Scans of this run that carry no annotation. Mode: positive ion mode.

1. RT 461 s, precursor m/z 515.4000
469.1583: 0.082; 468.8092: 0.083; 443.7802: 0.100; 418.2607: 0.082; 405.2413: 0.086; 370.2579: 0.108; 362.7939: 0.082; 359.2680: 0.144; 351.7645: 0.083; 351.2659: 0.151; 350.7600: 0.815; 350.2630: 1.000; 340.2039: 0.083; 331.2146: 0.097; 283.1109: 0.103; 262.1430: 0.096; 231.1418: 0.158; 183.0675: 0.093

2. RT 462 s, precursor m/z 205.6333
189.9628: 0.088; 189.0778: 0.094; 180.9892: 0.084; 170.1106: 0.124; 167.0511: 0.125; 165.0201: 0.090; 156.0465: 0.116; 153.0034: 0.102; 149.0117: 0.310; 139.0233: 0.100; 135.0927: 0.135; 131.0027: 1.000; 112.9910: 0.429; 105.0013: 0.116; 104.0633: 0.100; 102.8507: 0.098; 101.9967: 0.122; 98.9766: 0.118

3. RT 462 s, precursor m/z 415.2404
413.3318: 0.402; 365.2506: 0.098; 357.2343: 0.098; 339.2186: 0.102; 332.2246: 0.151; 331.2167: 1.000; 325.2267: 0.095; 314.2101: 0.160; 313.2090: 0.843; 295.1962: 0.985; 249.9406: 0.105; 245.9825: 0.129; 240.1061: 0.101; 219.0926: 0.132; 190.9598: 0.099; 138.1330: 0.096; 137.0205: 0.187; 112.9960: 0.113

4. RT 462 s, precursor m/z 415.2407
413.3275: 0.713; 403.2246: 0.140; 367.2083: 0.140; 343.1396: 0.148; 339.2304: 0.142; 332.2211: 0.234; 331.2201: 0.561; 321.2161: 0.192; 313.2451: 0.162; 313.2055: 0.591; 299.1959: 0.301; 296.8903: 0.132; 296.2010: 0.128; 295.1987: 1.000; 198.9625: 0.144; 192.9561: 0.166; 162.9456: 0.232; 125.0196: 0.140

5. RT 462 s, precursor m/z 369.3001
369.2963: 1.000; 355.2145: 0.299; 332.2232: 0.345; 331.2180: 0.521; 326.3331: 0.309; 321.3870: 0.381; 313.9558: 0.371; 313.2009: 0.485; 299.1918: 0.722; 296.1980: 0.454; 295.1938: 0.490; 281.1808: 0.361; 260.9778: 0.340; 242.9796: 0.278; 183.9275: 0.314; 149.0117: 0.294; 132.1023: 0.402; 97.1003: 0.304

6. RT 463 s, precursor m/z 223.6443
210.9392: 0.299; 203.9169: 0.321; 198.0988: 0.380; 195.0018: 0.332; 179.9678: 0.299; 178.9494: 0.386; 176.9832: 0.310; 167.0177: 0.304; 162.9379: 0.364; 158.9742: 0.413; 149.0153: 0.543; 140.9576: 0.549; 134.9525: 0.293; 131.0006: 1.000; 119.0791: 0.440; 112.9912: 0.342; 109.1034: 0.293; 98.9743: 0.315

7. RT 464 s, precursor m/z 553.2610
553.2582: 1.000; 506.3746: 0.128; 492.8003: 0.124; 490.3658: 0.157; 479.3452: 0.126; 478.3296: 0.115; 467.8574: 0.141; 420.8330: 0.132; 419.1802: 0.126; 392.2858: 0.149; 349.2118: 0.283; 345.2257: 0.115; 343.1856: 0.193; 340.2170: 0.115; 339.2188: 0.193; 331.2228: 0.124; 295.1958: 0.117; 139.0209: 0.136

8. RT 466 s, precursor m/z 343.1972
343.1946: 1.000; 281.1019: 0.149; 263.0927: 0.208; 251.0924: 0.217; 211.0644: 0.151; 205.0568: 0.155; 193.0551: 0.192; 191.1854: 0.124; 183.0333: 0.282; 165.0243: 0.203; 163.1539: 0.137; 153.0225: 0.210; 147.1162: 0.140; 112.9912: 0.199; 111.0155: 0.121; 110.9710: 0.121; 105.0693: 0.179; 105.0013: 0.190

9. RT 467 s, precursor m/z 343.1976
343.1937: 1.000; 327.2361: 0.181; 306.9113: 0.178; 293.1097: 0.211; 249.0882: 0.196; 241.0661: 0.184; 234.8708: 0.208; 198.9064: 0.196; 183.0316: 0.260; 167.0794: 0.184; 165.0635: 0.178; 161.0919: 0.181; 159.0316: 0.184; 141.0203: 0.208; 133.1038: 0.169; 128.0665: 0.205; 117.0680: 0.190; 105.0034: 0.202

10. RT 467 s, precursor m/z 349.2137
340.2113: 0.256; 339.2181: 1.000; 321.2169: 0.237; 279.1633: 0.233; 269.2211: 0.260; 254.9239: 0.283; 243.0913: 0.233; 241.1187: 0.256; 235.0587: 0.265; 219.1780: 0.219; 217.1966: 0.279; 169.9860: 0.265; 148.1229: 0.251; 137.0311: 0.274; 131.0955: 0.283; 121.1031: 0.292; 98.9783: 0.297; 96.0910: 0.265

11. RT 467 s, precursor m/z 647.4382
645.4238: 0.327; 603.2161: 0.292; 567.3265: 0.287; 564.7756: 0.298; 559.8945: 0.386; 539.7587: 0.357; 533.7599: 0.363; 531.3488: 0.287; 497.1705: 0.316; 434.8577: 0.287; 379.2787: 0.603; 344.1985: 1.000; 343.1947: 0.807; 316.9568: 0.404; 293.2017: 0.374; 290.1596: 0.275; 289.1465: 0.269; 138.0464: 0.292

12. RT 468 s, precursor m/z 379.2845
358.2479: 0.390; 340.2258: 0.521; 339.3602: 0.459; 339.2234: 0.521; 337.2037: 0.747; 331.2264: 0.431; 330.9186: 0.616; 329.2011: 0.397; 319.2000: 1.000; 290.9030: 0.431; 283.1913: 0.438; 283.1544: 0.397; 232.9562: 0.411; 202.0285: 0.459; 128.9893: 0.445; 101.9967: 0.411; 97.9927: 0.384; 94.0168: 0.384

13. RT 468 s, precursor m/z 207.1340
200.9437: 0.759; 194.9017: 0.420; 183.9518: 0.562; 174.9545: 0.455; 158.9739: 0.518; 149.0099: 0.482; 148.9686: 0.161; 148.8351: 0.125; 140.9541: 0.581; 137.1313: 0.393; 131.0010: 0.357; 128.9871: 0.438; 124.1222: 0.455; 122.0731: 0.669; 115.9873: 0.509; 112.9880: 1.000; 93.0726: 0.438; 91.0552: 0.384

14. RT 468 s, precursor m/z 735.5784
735.5754: 0.074; 395.2464: 0.042; 381.2858: 0.048; 380.2880: 0.261; 379.2848: 1.000; 377.3286: 0.041; 355.2182: 0.043; 343.2059: 0.050; 185.0820: 0.087; 184.0737: 0.697

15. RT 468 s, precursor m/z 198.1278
176.9767: 0.247; 174.9723: 1.000; 168.9704: 0.230; 158.9724: 0.473; 156.9662: 0.325; 149.0162: 0.280; 140.9630: 0.370; 135.1181: 0.226; 132.9982: 0.210; 130.9915: 0.222; 126.1280: 0.317; 122.9520: 0.239; 114.0918: 0.210; 109.1009: 0.198; 107.0979: 0.226; 105.0747: 0.259; 98.9767: 0.498; 95.0861: 0.247

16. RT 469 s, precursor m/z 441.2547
437.9301: 0.167; 415.1934: 0.213; 410.2849: 0.172; 397.1862: 0.169; 357.2285: 0.407; 340.2231: 0.328; 339.2234: 1.000; 338.2070: 0.188; 321.2101: 0.637; 320.1996: 0.260; 319.1969: 0.470; 295.1953: 0.164; 292.8883: 0.167; 221.1003: 0.205; 184.0678: 0.183; 147.1210: 0.172; 135.1205: 0.178; 107.0053: 0.178

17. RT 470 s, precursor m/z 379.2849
377.4112: 0.282; 357.2429: 0.246; 355.2197: 0.543; 339.2163: 0.282; 338.2111: 0.377; 337.2060: 1.000; 333.2906: 0.270; 331.2192: 0.270; 320.1929: 0.381; 319.1982: 0.488; 314.9157: 0.246; 303.2197: 0.278; 294.9218: 0.282; 243.2402: 0.282; 203.1276: 0.258; 183.0728: 0.242; 149.0196: 0.262; 132.9867: 0.254

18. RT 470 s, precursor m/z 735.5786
735.5750: 0.048; 569.3810: 0.055; 508.3084: 0.050; 496.3393: 0.044; 426.2230: 0.042; 380.2896: 0.055; 379.2852: 0.399; 376.3196: 0.047; 337.2086: 0.045; 185.0771: 0.085; 184.0746: 1.000

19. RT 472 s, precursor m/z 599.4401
503.1570: 0.272; 421.2005: 0.277; 415.1758: 0.423; 376.2175: 0.301; 356.2204: 0.268; 355.2261: 0.277; 338.1986: 0.535; 337.2088: 0.662; 327.1569: 0.296; 325.2339: 0.277; 323.1916: 1.000; 319.1972: 0.812; 276.9530: 0.333; 270.9743: 0.324; 267.1239: 0.418; 265.2487: 0.282; 264.1219: 0.301; 124.0867: 0.272

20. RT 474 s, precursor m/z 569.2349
569.2341: 1.000; 525.2289: 0.043; 499.1891: 0.027; 490.3671: 0.026; 478.3317: 0.044; 471.7397: 0.024; 406.0429: 0.030; 397.7959: 0.029; 391.7656: 0.030; 368.8844: 0.025; 344.8486: 0.026; 339.3199: 0.025; 337.2079: 0.024; 327.2217: 0.031; 321.2163: 0.039; 264.2610: 0.024; 217.1057: 0.031; 121.0987: 0.024

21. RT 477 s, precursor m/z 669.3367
669.3338: 1.000; 615.2820: 0.158; 614.2709: 0.269; 613.3471: 0.077; 613.2695: 0.971; 557.2028: 0.351; 554.2612: 0.165; 553.2596: 0.122; 497.7387: 0.080; 371.1892: 0.128; 370.1870: 0.288; 369.1842: 0.502; 313.1218: 0.153; 308.9053: 0.084; 302.1636: 0.121; 284.1130: 0.083; 175.0150: 0.094; 133.0900: 0.079

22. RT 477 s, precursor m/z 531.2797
483.2116: 0.133; 464.3513: 0.131; 419.1811: 0.113; 380.8718: 0.133; 347.2402: 0.113; 301.0956: 0.133; 300.2914: 0.137; 263.1344: 0.202; 262.9330: 0.133; 168.9574: 0.115; 161.1039: 0.129; 151.0796: 0.129; 140.1401: 0.111; 135.0765: 0.142; 134.0699: 0.131; 133.0652: 0.164; 119.0851: 1.000; 104.0612: 0.120

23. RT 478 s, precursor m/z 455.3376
455.3386: 1.000; 453.3210: 0.127; 406.9538: 0.080; 389.8810: 0.070; 377.1097: 0.074; 370.8900: 0.085; 345.0741: 0.067; 341.1995: 0.067; 339.2155: 0.074; 331.2192: 0.083; 321.2156: 0.110; 313.2086: 0.078; 304.8542: 0.072; 232.0004: 0.077; 208.9495: 0.077; 169.0287: 0.078; 156.1410: 0.097; 118.9207: 0.068

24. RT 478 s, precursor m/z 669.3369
669.3369: 1.000; 615.3153: 0.247; 614.2762: 0.333; 613.2712: 0.465; 553.2508: 0.354; 506.3808: 0.273; 475.2996: 0.288; 397.2285: 0.232; 369.1900: 0.541; 360.9955: 0.237; 313.1226: 0.232; 295.1132: 0.258; 262.9266: 0.328; 245.0968: 0.278; 227.0376: 0.252; 226.1208: 0.247; 181.0374: 0.348; 146.9786: 0.409

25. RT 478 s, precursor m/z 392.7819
391.2340: 0.640; 372.2788: 0.414; 372.1582: 0.661; 340.2260: 0.403; 339.2248: 0.516; 338.2090: 0.360; 337.2126: 0.446; 331.2183: 1.000; 329.9274: 0.355; 328.3820: 0.484; 325.2104: 0.661; 297.9028: 0.382; 276.8967: 0.355; 260.7592: 0.344; 236.1477: 0.376; 181.0293: 0.376; 166.0623: 0.618; 84.0418: 0.371

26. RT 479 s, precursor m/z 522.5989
522.5999: 1.000; 458.9420: 0.077; 456.3401: 0.102; 455.3360: 0.110; 446.2993: 0.076; 390.9113: 0.101; 357.2504: 0.081; 347.2328: 0.083; 342.8853: 0.083; 331.2064: 0.069; 324.1616: 0.081; 322.1688: 0.095; 295.1953: 0.066; 292.9019: 0.068; 290.2241: 0.078; 270.3227: 0.076; 255.0256: 0.101; 184.0753: 0.121

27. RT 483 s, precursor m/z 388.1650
369.1749: 0.151; 363.2240: 0.279; 356.8781: 0.123; 347.2477: 0.129; 345.2128: 1.000; 327.2253: 0.121; 307.2495: 0.111; 295.1975: 0.164; 272.0368: 0.125; 253.1570: 0.111; 222.9448: 0.129; 216.9591: 0.125; 199.1507: 0.127; 189.1715: 0.121; 149.0193: 0.135; 148.1181: 0.111; 147.1187: 0.402; 131.0043: 0.111

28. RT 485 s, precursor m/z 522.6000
522.6006: 1.000; 511.9178: 0.051; 444.7661: 0.047; 443.1608: 0.041; 396.8042: 0.054; 380.2661: 0.044; 375.9512: 0.038; 372.2673: 0.040; 340.2223: 0.048; 339.2934: 0.106; 338.9351: 0.038; 295.1987: 0.044; 270.3326: 0.065; 217.0823: 0.037; 179.0772: 0.054; 137.0195: 0.039; 124.9973: 0.036; 104.1059: 0.038

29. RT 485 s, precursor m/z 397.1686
395.2739: 0.427; 365.1422: 0.662; 363.1427: 0.427; 340.2627: 0.471; 339.2207: 1.000; 337.2115: 0.419; 336.0868: 0.478; 331.2168: 0.581; 327.8232: 0.493; 321.2081: 0.787; 319.8795: 0.640; 313.2117: 0.684; 274.0790: 0.588; 256.1010: 0.515; 194.9934: 0.478; 189.1640: 0.412; 161.1281: 0.456; 149.1339: 0.427

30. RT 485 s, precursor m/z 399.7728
385.3336: 0.461; 371.2619: 0.326; 370.7674: 0.394; 365.1593: 0.446; 357.2362: 0.368; 339.2241: 0.720; 331.2164: 0.767; 321.2105: 0.534; 313.2126: 0.782; 296.2052: 0.451; 295.1958: 1.000; 283.2616: 0.352; 279.2165: 0.357; 231.2431: 0.357; 213.1766: 0.404; 184.0732: 0.311; 181.0347: 0.332; 147.1153: 0.663

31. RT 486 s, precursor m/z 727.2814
669.3278: 0.328; 660.3002: 0.482; 659.2901: 0.611; 613.3257: 0.203; 589.5718: 0.379; 587.5193: 0.248; 573.5295: 0.209; 564.1927: 0.187; 500.8917: 0.193; 474.8181: 0.203; 447.6668: 0.193; 413.2693: 0.235; 392.2919: 0.235; 339.2922: 0.440; 339.2429: 0.187; 338.2786: 0.219; 337.2741: 1.000; 263.2849: 0.222

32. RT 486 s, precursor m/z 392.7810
381.1554: 0.484; 372.6514: 0.648; 347.1661: 0.461; 346.2152: 0.531; 345.2082: 0.789; 339.2198: 0.688; 337.2068: 0.867; 335.1790: 0.469; 332.2196: 0.461; 331.2140: 0.492; 319.1929: 0.852; 313.2093: 1.000; 312.8706: 0.477; 149.0262: 0.469; 147.8364: 0.516; 147.1218: 1.000; 111.1141: 0.453; 104.1114: 0.508

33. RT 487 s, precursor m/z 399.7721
385.3349: 0.283; 357.2519: 0.511; 349.1602: 0.283; 343.2043: 0.291; 340.3875: 0.253; 340.2292: 0.367; 339.2211: 1.000; 332.2232: 0.321; 331.2175: 0.751; 321.2195: 0.494; 316.8824: 0.266; 314.2151: 0.257; 313.2062: 0.574; 295.1997: 0.776; 219.1044: 0.300; 162.9495: 0.270; 146.9786: 0.253; 123.1198: 0.274

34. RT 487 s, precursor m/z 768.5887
768.5902: 0.340; 766.5659: 0.096; 713.4483: 0.066; 710.5162: 0.188; 709.5151: 0.365; 707.4909: 0.088; 633.1008: 0.070; 563.5295: 0.123; 361.2754: 0.117; 279.2930: 0.065; 208.0155: 0.074; 203.1730: 0.067; 195.0963: 0.075; 184.0744: 1.000; 183.9841: 0.079; 164.0096: 0.066; 146.9860: 0.071; 125.0040: 0.092

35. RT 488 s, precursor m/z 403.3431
385.3398: 0.766; 340.2187: 1.000; 339.2218: 0.959; 337.2021: 0.541; 332.2559: 0.508; 320.2017: 0.476; 280.0785: 0.444; 253.1127: 0.492; 246.1448: 0.452; 218.0510: 0.500; 198.9710: 0.500; 166.0648: 0.436; 164.9971: 0.460; 151.1457: 0.516; 149.0124: 0.516; 123.1220: 0.468; 119.0683: 0.742; 101.0582: 0.524

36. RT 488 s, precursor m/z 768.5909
768.5923: 0.291; 766.5748: 0.104; 727.4792: 0.073; 710.5195: 0.241; 709.5128: 0.193; 708.5089: 0.061; 707.4986: 0.167; 683.5029: 0.072; 619.8683: 0.060; 586.5385: 0.072; 563.5358: 0.057; 504.3468: 0.060; 389.2957: 0.059; 185.0794: 0.093; 184.0752: 1.000; 164.0101: 0.108; 146.9811: 0.084; 125.0008: 0.063

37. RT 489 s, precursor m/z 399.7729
369.2629: 0.224; 357.2375: 0.373; 353.2218: 0.251; 343.2281: 0.224; 340.2282: 0.251; 339.2233: 0.416; 332.2305: 0.322; 331.2212: 0.302; 321.2133: 1.000; 313.2075: 0.322; 295.1922: 0.373; 283.2650: 0.208; 265.2585: 0.188; 250.2490: 0.200; 221.0412: 0.220; 190.9956: 0.227; 140.9565: 0.227; 137.0591: 0.212

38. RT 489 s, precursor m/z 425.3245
417.2967: 0.167; 381.2762: 0.251; 348.9446: 0.164; 339.2206: 0.210; 332.2207: 0.296; 331.2167: 1.000; 321.2086: 0.151; 314.2485: 0.178; 313.2068: 0.377; 305.2052: 0.175; 295.1960: 0.197; 264.2716: 0.305; 258.0456: 0.175; 240.9148: 0.154; 222.9211: 0.234; 220.9355: 0.205; 167.1103: 0.151; 163.9888: 0.183

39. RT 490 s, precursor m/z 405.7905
357.2364: 0.526; 342.2370: 0.468; 337.2037: 0.571; 333.2724: 0.435; 333.2467: 0.662; 323.0375: 0.416; 313.2043: 0.786; 310.9374: 0.455; 295.2015: 0.539; 288.1697: 0.571; 266.1765: 0.792; 250.1845: 0.903; 206.1531: 0.734; 184.0718: 1.000; 164.1061: 0.480; 129.0911: 0.442; 104.0815: 0.428; 101.0642: 0.500

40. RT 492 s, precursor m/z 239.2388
136.9473: 0.199; 97.9903: 1.000; 95.1860: 0.077

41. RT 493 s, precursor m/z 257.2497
253.9556: 0.509; 241.9445: 0.843; 236.9464: 0.315; 218.9571: 0.407; 216.9327: 0.296; 167.9733: 0.361; 156.0813: 0.204; 152.9550: 0.426; 149.0245: 0.380; 147.1186: 0.167; 140.9140: 0.417; 134.9382: 0.444; 111.0847: 0.546; 109.1009: 0.380; 107.0835: 0.565; 103.0789: 0.556; 97.1023: 0.537; 95.0863: 1.000

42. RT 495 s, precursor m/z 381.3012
359.2483: 0.424; 342.2425: 0.478; 332.2177: 0.273; 331.2174: 0.551; 324.2257: 0.410; 323.2307: 0.502; 313.2067: 0.537; 295.2295: 0.278; 295.1973: 0.595; 237.1087: 0.278; 223.0485: 0.600; 164.0831: 0.268; 149.0110: 0.581; 139.1077: 0.278; 132.0038: 0.342; 131.0017: 0.785; 112.0280: 1.000; 103.0203: 0.375

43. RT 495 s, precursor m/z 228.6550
225.1254: 0.439; 205.9968: 0.597; 199.0748: 0.324; 188.9273: 0.503; 173.1324: 0.331; 149.0148: 0.712; 134.0008: 0.381; 131.0010: 1.000; 129.0526: 0.381; 122.0357: 0.331; 120.9805: 0.331; 113.9855: 0.576; 112.9887: 0.324; 109.0977: 0.345; 105.0299: 0.547; 100.9922: 0.331; 97.9947: 0.374; 95.0812: 0.496

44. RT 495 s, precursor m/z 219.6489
206.1626: 0.103; 178.9973: 0.107; 167.0241: 0.111; 149.0135: 0.389; 135.9964: 0.074; 134.9886: 0.153; 134.0307: 0.096; 132.0047: 0.072; 131.0023: 1.000; 123.1220: 0.122; 116.0002: 0.057; 113.9962: 0.111; 113.0293: 0.105; 112.9902: 0.430; 109.1014: 0.146; 100.9902: 0.096; 98.9724: 0.116; 95.0850: 0.288

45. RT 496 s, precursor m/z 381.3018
360.2535: 0.468; 360.0545: 0.159; 359.2472: 0.364; 343.2484: 0.216; 342.2435: 0.202; 341.2392: 0.494; 327.2249: 0.283; 324.2341: 0.268; 323.2284: 0.522; 225.0567: 0.230; 223.0497: 0.278; 219.1073: 0.183; 167.0168: 0.166; 153.0116: 0.157; 131.0027: 1.000; 130.1628: 0.157; 112.0276: 0.641; 103.0229: 0.188

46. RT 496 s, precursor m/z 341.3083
341.3039: 0.344; 205.1893: 0.235; 181.0522: 0.235; 178.1038: 0.247; 177.1609: 0.259; 173.1559: 0.436; 153.1267: 0.216; 139.1092: 0.247; 131.1068: 0.324; 123.1168: 0.363; 111.1183: 0.224; 111.0805: 0.228; 109.1023: 1.000; 100.0842: 0.220; 98.1051: 0.228; 97.0690: 0.382; 95.0846: 0.614; 93.0678: 0.216

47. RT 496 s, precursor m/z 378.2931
378.2883: 0.069; 359.2498: 0.131; 342.2417: 0.061; 341.2376: 0.108; 323.2250: 0.079; 247.1616: 0.056; 246.1626: 0.052; 245.1596: 0.561; 224.0531: 0.061; 223.0508: 0.367; 217.1471: 0.042; 149.0123: 0.043; 131.0023: 0.175; 121.0349: 0.092; 114.0242: 0.046; 113.0300: 0.052; 112.0285: 1.000; 103.0204: 0.043

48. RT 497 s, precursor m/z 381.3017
360.2561: 0.527; 359.2503: 0.500; 357.2452: 0.252; 345.2347: 0.264; 341.2386: 1.000; 339.2240: 0.566; 324.2328: 0.481; 323.2253: 0.651; 322.2116: 0.376; 313.2103: 0.399; 286.0789: 0.279; 269.1392: 0.566; 241.1113: 0.264; 223.0562: 0.469; 189.0031: 0.333; 149.0151: 0.465; 131.0020: 0.484; 112.0282: 0.721

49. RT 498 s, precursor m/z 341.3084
339.2243: 1.000; 324.2268: 0.136; 323.2248: 0.412; 322.2166: 0.200; 321.2123: 0.623; 273.1310: 0.140; 259.1215: 0.131; 237.1227: 0.159; 223.1262: 0.147; 208.0758: 0.140; 187.1670: 0.127; 149.0148: 0.198; 135.1158: 0.125; 131.0020: 0.166; 113.9919: 0.127; 103.0749: 0.142; 97.1023: 0.144; 95.0899: 0.127

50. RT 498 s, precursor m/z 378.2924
360.2549: 0.124; 359.2481: 0.396; 359.2054: 0.088; 342.3071: 0.209; 341.3057: 0.121; 341.2384: 0.354; 339.2231: 0.275; 337.1810: 0.090; 323.2327: 0.305; 245.1604: 0.698; 245.1093: 0.142; 223.0516: 0.498; 217.1443: 0.166; 163.1488: 0.088; 149.0103: 0.189; 137.1323: 0.103; 131.0011: 0.171; 112.0279: 1.000

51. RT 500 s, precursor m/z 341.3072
339.2233: 1.000; 324.3300: 0.119; 323.2119: 0.149; 322.2177: 0.134; 321.2136: 0.372; 298.1879: 0.136; 287.1590: 0.123; 252.8690: 0.151; 188.1267: 0.132; 187.0663: 0.123; 167.1489: 0.147; 167.0280: 0.123; 159.1194: 0.119; 149.0974: 0.125; 136.1101: 0.109; 130.9998: 0.136; 129.0933: 0.115; 112.9912: 0.125

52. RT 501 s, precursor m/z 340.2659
324.2404: 0.210; 323.2337: 0.307; 321.2219: 0.448; 293.2801: 0.234; 293.1779: 0.237; 285.2806: 1.000; 267.2825: 0.276; 259.1248: 0.210; 251.1376: 0.335; 243.2340: 0.381; 224.9194: 0.269; 187.1704: 0.241; 145.1194: 0.214; 138.1353: 0.241; 121.1009: 0.249; 111.1162: 0.257; 103.0723: 0.226; 97.1023: 0.226

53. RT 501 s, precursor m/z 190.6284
175.1467: 0.293; 174.1188: 0.406; 161.1089: 0.444; 150.1222: 0.316; 149.1219: 1.000; 146.0971: 0.323; 134.1022: 0.271; 126.9720: 0.564; 108.0806: 0.436

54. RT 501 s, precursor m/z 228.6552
227.1537: 0.508; 224.9940: 0.466; 208.0500: 0.297; 204.1358: 0.559; 191.9208: 0.339; 190.0461: 0.424; 185.1143: 0.339; 149.8152: 0.229; 149.0114: 0.864; 131.0567: 0.246; 131.0012: 1.000; 112.9885: 0.390; 111.1183: 0.534; 109.1009: 0.475; 98.9754: 0.415; 90.9735: 0.339

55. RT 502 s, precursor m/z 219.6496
167.0252: 0.159; 149.0098: 0.244; 136.9240: 0.126; 133.0051: 0.054; 131.0018: 1.000; 123.1220: 0.126; 119.0031: 0.123; 113.9940: 0.100; 112.9928: 0.257; 112.9193: 0.152; 104.9911: 0.105; 98.9747: 0.337; 96.0891: 0.167

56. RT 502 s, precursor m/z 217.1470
170.1859: 0.183; 158.9663: 0.251; 149.0111: 0.801; 131.0019: 1.000; 122.0247: 0.345; 119.0031: 0.178; 112.9918: 0.435; 109.0989: 0.356; 101.0002: 0.131; 100.9862: 0.267; 98.9771: 0.251

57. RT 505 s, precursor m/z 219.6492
213.0836: 0.167; 200.9325: 0.120; 199.0552: 0.158; 191.2294: 0.060; 191.1634: 0.167; 163.1209: 0.101; 158.1143: 0.155; 150.0174: 0.117; 149.0123: 0.369; 142.0194: 0.170; 131.0018: 1.000; 112.9924: 0.757; 112.0264: 0.183; 111.1162: 0.167; 100.9922: 0.167; 100.9702: 0.145; 98.9750: 0.669; 95.0850: 0.338

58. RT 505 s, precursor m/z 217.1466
182.0698: 0.212; 149.0125: 0.482; 131.1114: 0.063; 131.0019: 1.000; 119.0010: 0.180; 112.9899: 0.424; 98.9803: 0.247

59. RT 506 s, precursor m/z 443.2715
386.2741: 0.065; 361.2489: 0.073; 360.2550: 0.130; 359.2498: 0.573; 359.1865: 0.062; 342.2359: 0.158; 341.2380: 1.000; 337.2188: 0.063; 337.1932: 0.063; 332.2450: 0.063; 324.2314: 0.193; 323.2291: 0.329; 310.2114: 0.060; 227.0945: 0.062; 194.0857: 0.062; 177.0016: 0.068; 161.0256: 0.059; 112.9912: 0.067

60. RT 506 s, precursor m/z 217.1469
204.0107: 0.177; 202.1361: 0.094; 201.9013: 0.043; 196.9213: 0.236; 194.0414: 0.067; 193.1221: 0.185; 187.1371: 0.181; 181.0213: 0.209; 174.9966: 0.220; 167.0846: 0.146; 149.0127: 0.252; 131.0013: 1.000; 119.0205: 0.138; 116.9840: 0.197; 112.9917: 0.622; 100.9922: 0.193

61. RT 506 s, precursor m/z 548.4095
548.4123: 0.306; 545.3447: 0.246; 530.4050: 0.310; 491.3731: 0.286; 474.3737: 0.389; 455.3252: 0.270; 400.3024: 0.329; 399.3007: 0.313; 395.6553: 0.302; 394.3972: 0.552; 376.3989: 1.000; 370.8211: 0.254; 370.2962: 0.250; 321.2122: 0.266; 251.0840: 0.266; 155.0111: 0.278; 123.0381: 0.250; 98.9842: 0.266

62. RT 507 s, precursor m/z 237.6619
201.1018: 0.114; 167.0228: 0.103; 161.0559: 0.165; 149.0116: 0.447; 131.0034: 1.000; 123.1131: 0.085; 112.9917: 0.362; 109.0989: 0.119; 98.9755: 0.158; 97.1013: 0.171; 95.0878: 0.173

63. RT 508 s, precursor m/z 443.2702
405.7262: 0.139; 360.2499: 0.370; 359.2499: 0.683; 359.1978: 0.141; 343.2502: 0.189; 343.1986: 0.141; 342.2452: 0.211; 341.2375: 1.000; 326.2899: 0.149; 324.2352: 0.166; 323.2286: 0.702; 322.2224: 0.149; 270.2737: 0.154; 193.0806: 0.169; 162.9430: 0.171; 158.0618: 0.151; 125.0018: 0.151; 107.0073: 0.141

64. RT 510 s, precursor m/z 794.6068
794.6083: 0.213; 792.5792: 0.070; 749.5054: 0.080; 738.5651: 0.079; 735.5380: 0.147; 733.5292: 0.127; 730.5551: 0.072; 725.5736: 0.101; 606.8387: 0.080; 606.5546: 0.094; 605.5465: 0.120; 589.5494: 0.110; 365.2354: 0.081; 352.2910: 0.069; 266.2578: 0.095; 204.0903: 0.071; 184.0749: 1.000; 98.9822: 0.072

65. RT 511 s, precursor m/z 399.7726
378.7967: 0.558; 361.2754: 0.251; 359.2355: 0.246; 357.2390: 0.307; 357.1601: 0.298; 340.2297: 0.354; 339.2260: 1.000; 332.2270: 0.251; 312.8777: 0.298; 296.2083: 0.344; 295.1975: 0.372; 264.9636: 0.335; 262.1688: 0.246; 255.1305: 0.274; 242.0622: 0.246; 221.1033: 0.246; 194.9379: 0.428; 181.0186: 0.270

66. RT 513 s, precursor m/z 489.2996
489.2985: 0.895; 486.4106: 0.158; 455.1511: 0.184; 441.3163: 0.199; 369.0870: 0.175; 342.3068: 0.158; 341.3014: 0.257; 338.7958: 0.170; 318.3331: 0.181; 262.9104: 0.202; 240.9215: 0.158; 234.9349: 0.178; 222.9032: 0.284; 202.9915: 0.167; 169.0221: 0.164; 158.9613: 0.181; 148.9981: 1.000; 123.1131: 0.167

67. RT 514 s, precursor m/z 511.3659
511.3629: 1.000; 509.5431: 0.114; 490.3601: 0.101; 391.8641: 0.104; 373.1587: 0.134; 362.7597: 0.151; 337.9282: 0.129; 332.9164: 0.139; 321.0838: 0.116; 316.2273: 0.104; 286.8907: 0.162; 267.1190: 0.124; 255.3022: 0.139; 242.9206: 0.121; 220.9317: 0.101; 184.0787: 0.119; 158.9613: 0.126; 120.0824: 0.159

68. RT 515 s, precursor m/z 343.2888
341.3208: 0.314; 341.2711: 0.239; 323.2128: 0.296; 280.2184: 0.226; 267.9458: 0.321; 266.2870: 0.396; 264.2724: 1.000; 259.9436: 0.434; 257.2712: 0.358; 250.2616: 0.396; 248.9410: 0.251; 240.2357: 0.333; 227.1875: 0.201; 188.8972: 0.157; 186.0849: 0.346; 184.0758: 0.579; 137.1290: 0.201; 95.0870: 0.365

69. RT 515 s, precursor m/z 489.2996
489.2976: 1.000; 453.2382: 0.264; 433.3028: 0.485; 431.0645: 0.380; 400.8383: 0.276; 366.9756: 0.301; 341.3760: 0.270; 341.3105: 0.521; 327.2325: 0.270; 312.8812: 0.276; 300.9298: 0.472; 298.8654: 0.368; 265.0770: 0.301; 240.9227: 0.344; 211.0896: 0.393; 203.0822: 0.325; 148.9988: 0.736; 135.0048: 0.429

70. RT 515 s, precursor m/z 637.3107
637.3119: 1.000; 575.1989: 0.232; 563.5264: 0.318; 527.7536: 0.293; 525.1599: 0.263; 484.8448: 0.252; 393.0923: 0.252; 387.0724: 0.227; 381.2992: 0.252; 366.8803: 0.263; 360.8896: 0.227; 340.2260: 0.252; 277.1403: 0.288; 276.9332: 0.237; 251.0935: 0.318; 226.9586: 0.409; 211.1127: 0.475; 200.9466: 0.247

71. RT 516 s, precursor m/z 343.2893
339.2319: 0.223; 323.2235: 0.180; 305.2400: 0.206; 295.1371: 0.180; 286.3112: 0.137; 265.2751: 0.202; 264.2697: 1.000; 256.2634: 0.193; 185.0737: 0.326; 184.0741: 0.580; 125.0040: 0.206; 124.9461: 0.202; 124.0823: 0.124

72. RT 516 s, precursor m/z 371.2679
371.2641: 0.314; 369.4291: 1.000; 363.2641: 0.275; 362.4376: 0.290; 362.2547: 0.812; 356.8969: 0.333; 341.7217: 0.275; 323.0911: 0.304; 301.1784: 0.343; 288.9337: 0.285; 248.1472: 0.275; 244.1443: 0.396; 240.0290: 0.295; 239.1373: 0.444; 223.0935: 0.300; 209.1077: 0.275; 180.9537: 0.333; 104.1079: 0.304

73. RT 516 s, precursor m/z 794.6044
794.6140: 0.286; 792.5976: 0.080; 792.5780: 0.065; 791.5720: 0.098; 738.5718: 0.081; 737.5601: 0.064; 736.5455: 0.119; 735.5271: 0.150; 733.5214: 0.095; 727.5679: 0.094; 726.5658: 0.352; 725.5623: 0.613; 667.4897: 0.062; 666.4933: 0.210; 589.5496: 0.096; 523.3190: 0.072; 185.0796: 0.099; 184.0748: 1.000

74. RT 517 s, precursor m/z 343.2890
341.2657: 0.176; 341.2032: 0.144; 341.1630: 0.106; 324.2261: 0.135; 322.1403: 0.163; 265.2768: 0.167; 264.2707: 0.336; 256.2730: 0.119; 233.0869: 0.154; 226.9596: 0.135; 207.9553: 0.135; 185.0764: 0.381; 184.0745: 1.000; 171.0750: 0.208; 143.9972: 0.189; 140.9588: 0.163; 125.0018: 0.163; 123.0425: 0.224

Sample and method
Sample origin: Homo sapiens
MS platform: maXis
Study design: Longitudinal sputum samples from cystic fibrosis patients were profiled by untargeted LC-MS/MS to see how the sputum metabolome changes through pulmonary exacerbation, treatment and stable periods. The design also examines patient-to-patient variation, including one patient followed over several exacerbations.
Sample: material: sputum; clinical group: cystic fibrosis; extract: ethyl acetate then methanol; method: Bruker maXis qTOF, positive mode, LC-MS/MS
Data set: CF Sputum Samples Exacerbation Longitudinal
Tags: cystic fibrosis, sputum
